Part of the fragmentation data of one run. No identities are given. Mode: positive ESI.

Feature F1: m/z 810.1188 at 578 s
115.111 (42), 117.092 (46), 173.154 (100), 174.158 (14), 175.135 (18), 231.197 (58), 233.175 (15), 311.219 (15), 369.266 (13), 429.283 (16)

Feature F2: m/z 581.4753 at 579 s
133.112 (2), 213.163 (2), 255.234 (5), 271.175 (2), 281.254 (2), 283.265 (3), 579.354 (2), 579.492 (11), 579.665 (4), 581.475 (100)

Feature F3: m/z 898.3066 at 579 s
87.044 (57), 99.079 (100), 117.092 (73), 175.133 (77), 233.173 (90), 447.291 (95), 467.306 (57), 525.347 (55), 554.370 (59), 583.896 (67)

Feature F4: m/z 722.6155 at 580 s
95.086 (3), 227.200 (11), 255.232 (41), 256.234 (9), 269.247 (36), 270.252 (7), 283.263 (100), 284.266 (24), 285.273 (4), 722.614 (5)

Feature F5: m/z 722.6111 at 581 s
133.085 (4), 227.200 (7), 255.231 (20), 256.236 (5), 269.247 (19), 283.261 (100), 284.265 (17), 285.268 (3), 297.277 (3), 722.608 (5)

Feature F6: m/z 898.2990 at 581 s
115.074 (85), 175.131 (95), 233.174 (100), 389.250 (98), 409.262 (75), 467.810 (76), 505.330 (75), 621.409 (77), 737.496 (74), 853.573 (74)

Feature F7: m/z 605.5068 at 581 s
255.231 (17), 263.161 (13), 281.246 (14), 283.257 (25), 310.281 (12), 314.174 (8), 547.365 (10), 603.344 (8), 603.408 (10), 605.511 (100)

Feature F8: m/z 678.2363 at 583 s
117.091 (7), 255.231 (44), 256.234 (8), 269.246 (18), 270.251 (8), 283.262 (100), 284.265 (20), 447.289 (7), 505.335 (7), 525.347 (7)

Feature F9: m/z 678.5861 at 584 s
133.084 (5), 255.232 (28), 269.247 (16), 283.263 (100), 284.265 (19), 313.196 (5), 447.291 (6), 554.371 (6), 583.391 (6), 621.420 (6)

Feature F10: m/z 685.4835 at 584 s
117.092 (4), 175.131 (5), 186.121 (3), 431.277 (3), 447.295 (4), 505.337 (3), 682.571 (3), 683.542 (100)

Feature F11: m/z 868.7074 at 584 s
117.093 (3), 177.113 (4), 255.231 (8), 269.246 (7), 283.262 (100), 284.267 (28), 311.294 (9), 865.712 (4), 866.613 (4), 868.707 (12)

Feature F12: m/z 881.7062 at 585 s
217.102 (12), 233.170 (9), 234.166 (9), 258.135 (9), 259.244 (9), 311.298 (14), 312.298 (17), 632.491 (9), 815.045 (11), 881.706 (100)

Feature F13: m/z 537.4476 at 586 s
102.089 (11), 109.099 (15), 169.035 (9), 233.122 (11), 281.296 (11), 282.279 (32), 283.281 (19), 305.141 (11), 365.201 (10), 537.448 (100)

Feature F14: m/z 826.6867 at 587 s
89.058 (4), 177.110 (5), 243.234 (4), 255.234 (4), 269.248 (8), 283.263 (100), 284.266 (17), 285.277 (4), 297.281 (5), 824.684 (6)

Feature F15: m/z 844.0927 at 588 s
115.114 (7), 173.153 (22), 231.196 (19), 371.241 (11), 387.272 (7), 429.280 (8), 521.089 (8), 841.610 (13), 841.915 (8), 844.097 (100)

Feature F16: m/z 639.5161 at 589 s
87.046 (3), 255.234 (3), 283.262 (19), 284.266 (5), 309.277 (6), 310.285 (3), 329.209 (3), 637.538 (13), 637.599 (3), 639.517 (100)

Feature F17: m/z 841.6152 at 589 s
115.111 (28), 117.091 (32), 173.153 (100), 175.136 (32), 214.155 (16), 231.195 (51), 233.175 (19), 243.176 (22), 289.236 (27), 347.277 (15)

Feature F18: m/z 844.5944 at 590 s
115.111 (12), 117.092 (9), 173.152 (37), 174.162 (9), 214.154 (8), 231.196 (13), 233.175 (7), 313.203 (8), 387.275 (7), 844.595 (100)

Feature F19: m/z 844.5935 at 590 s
115.111 (15), 117.090 (9), 173.154 (33), 231.194 (15), 233.177 (7), 289.237 (8), 311.215 (8), 371.241 (8), 429.281 (11), 844.594 (100)

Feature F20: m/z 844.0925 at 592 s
115.112 (11), 116.116 (5), 173.153 (27), 231.195 (10), 243.175 (7), 371.242 (9), 387.271 (5), 429.282 (8), 841.607 (6), 844.094 (100)

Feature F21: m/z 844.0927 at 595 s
115.112 (4), 117.089 (3), 173.153 (16), 214.151 (5), 231.195 (12), 545.370 (4), 841.610 (4), 841.912 (4), 842.116 (4), 844.094 (100)

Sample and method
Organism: Homo sapiens
Instrument: maXis
Sample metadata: side: Left; material: hand skin swab; treatment: immunosuppressant therapy after organ transplant; method: reverse phase C18, ESI positive, maXis Impact HD; extract: methanol 100%; time: clinic visit; clinical group: transplant recipients, chronic illness
Project: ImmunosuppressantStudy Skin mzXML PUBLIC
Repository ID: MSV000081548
